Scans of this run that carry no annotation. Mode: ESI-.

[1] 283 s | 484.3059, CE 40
437.144; 21.8,
312.291; 100.0,
301.801; 31.1,
246.817; 20.9,
206.230; 21.1,
196.112; 30.3,
168.192; 19.3,
64.887; 19.5,
61.987; 22.1

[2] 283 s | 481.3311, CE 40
402.431; 64.6,
347.965; 57.3,
328.081; 48.9,
301.810; 100.0,
301.772; 83.5,
225.927; 47.5,
146.021; 49.1,
51.913; 45.5

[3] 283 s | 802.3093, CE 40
692.339; 78.2,
531.933; 10.9,
367.358; 100.0,
301.785; 10.5,
203.246; 10.0,
74.007; 8.9,
61.987; 10.2,
60.966; 10.2

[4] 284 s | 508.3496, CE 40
301.797; 40.6,
294.971; 12.4,
121.674; 11.7,
94.616; 10.6,
63.116; 11.2,
61.987; 100.0,
58.702; 11.5,
58.265; 12.1,
50.602; 10.0

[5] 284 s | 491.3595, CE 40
402.171; 30.3,
400.254; 33.1,
301.791; 100.0,
281.339; 33.2,
259.125; 31.2

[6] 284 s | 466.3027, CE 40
412.290; 30.6,
301.782; 100.0,
132.840; 23.5,
61.987; 56.8,
59.012; 22.9

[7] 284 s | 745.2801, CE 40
349.252; 5.5,
328.221; 6.0,
301.809; 5.7,
294.988; 6.2,
279.120; 5.5,
61.987; 100.0

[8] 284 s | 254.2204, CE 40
254.220; 100.0,
219.259; 8.8,
195.900; 7.8,
61.681; 8.8,
60.781; 7.6,
58.164; 7.4

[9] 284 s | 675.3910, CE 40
445.807; 12.6,
390.140; 11.2,
387.759; 10.7,
301.798; 53.1,
172.205; 10.1,
97.995; 10.6,
61.987; 100.0

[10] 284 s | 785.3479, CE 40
459.708; 8.8,
424.316; 8.5,
301.797; 14.3,
259.766; 7.8,
170.950; 7.6,
108.019; 7.8,
104.028; 8.2,
61.987; 100.0,
56.075; 8.1

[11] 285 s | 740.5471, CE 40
740.548; 51.5,
599.787; 19.6,
568.813; 19.4,
556.289; 23.6,
301.789; 21.4,
288.293; 100.0,
241.217; 26.4

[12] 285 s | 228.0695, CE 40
228.069; 100.0,
156.011; 62.4,
141.001; 25.7,
92.049; 11.7

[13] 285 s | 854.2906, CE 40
312.291; 71.8,
301.801; 100.0,
218.986; 32.8,
215.250; 37.6,
209.902; 30.4

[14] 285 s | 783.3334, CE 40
437.026; 7.2,
409.168; 6.7,
87.893; 6.1,
61.987; 100.0,
59.012; 10.8

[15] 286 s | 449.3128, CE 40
301.800; 100.0,
187.951; 44.9,
85.967; 46.0,
65.988; 58.4

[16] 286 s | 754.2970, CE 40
515.973; 20.0,
312.291; 100.0,
301.808; 69.7,
288.332; 20.8,
225.271; 19.1,
73.891; 17.0,
62.950; 18.7,
59.012; 24.1

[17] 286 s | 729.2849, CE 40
316.989; 11.8,
301.790; 15.3,
284.880; 12.7,
169.795; 16.7,
61.987; 100.0

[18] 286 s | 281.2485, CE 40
281.248; 100.0,
51.975; 0.6

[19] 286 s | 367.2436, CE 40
301.804; 100.0,
202.987; 85.9,
109.183; 73.5,
69.156; 61.1

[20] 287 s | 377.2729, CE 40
327.935; 41.5,
301.800; 100.0,
82.065; 29.7,
62.033; 34.6

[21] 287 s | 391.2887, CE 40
301.783; 2.3,
59.013; 100.0

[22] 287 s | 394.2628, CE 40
301.784; 34.9,
135.997; 26.9,
114.037; 24.9,
61.987; 100.0

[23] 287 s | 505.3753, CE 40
483.762; 3.8,
445.355; 7.3,
305.081; 3.8,
301.799; 6.8,
273.006; 4.0,
195.905; 4.2,
74.005; 3.7,
66.993; 4.1,
59.013; 100.0

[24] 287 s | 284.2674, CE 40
284.268; 100.0,
223.577; 4.5,
194.847; 3.5,
111.548; 3.5,
103.427; 3.8,
79.293; 3.7,
72.050; 3.8,
59.230; 4.3,
56.413; 4.4

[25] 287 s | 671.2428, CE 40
615.528; 54.3,
608.246; 77.1,
301.919; 55.3,
283.265; 90.4,
106.886; 55.2,
104.087; 59.7,
61.987; 100.0

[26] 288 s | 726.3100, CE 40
689.622; 20.8,
413.952; 18.3,
301.787; 30.0,
295.133; 16.6,
153.103; 21.1,
59.013; 100.0

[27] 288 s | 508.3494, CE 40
503.784; 17.2,
347.966; 17.5,
347.791; 13.5,
301.805; 39.5,
61.987; 100.0,
59.013; 16.2

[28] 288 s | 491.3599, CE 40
435.948; 58.5,
301.804; 100.0,
206.086; 64.0,
203.066; 58.8

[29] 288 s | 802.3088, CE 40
761.856; 25.7,
311.975; 100.0,
301.792; 49.2,
211.961; 22.3,
211.838; 19.5,
123.906; 21.1,
98.939; 19.6,
91.061; 26.8,
61.987; 57.0

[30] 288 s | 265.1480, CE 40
265.148; 100.0,
96.959; 96.3,
79.850; 5.1,
78.715; 5.7,
71.588; 5.6,
56.506; 5.9

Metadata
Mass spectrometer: Thermo Q Exactive HF hybrid Orbitrap
Run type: blank
Title: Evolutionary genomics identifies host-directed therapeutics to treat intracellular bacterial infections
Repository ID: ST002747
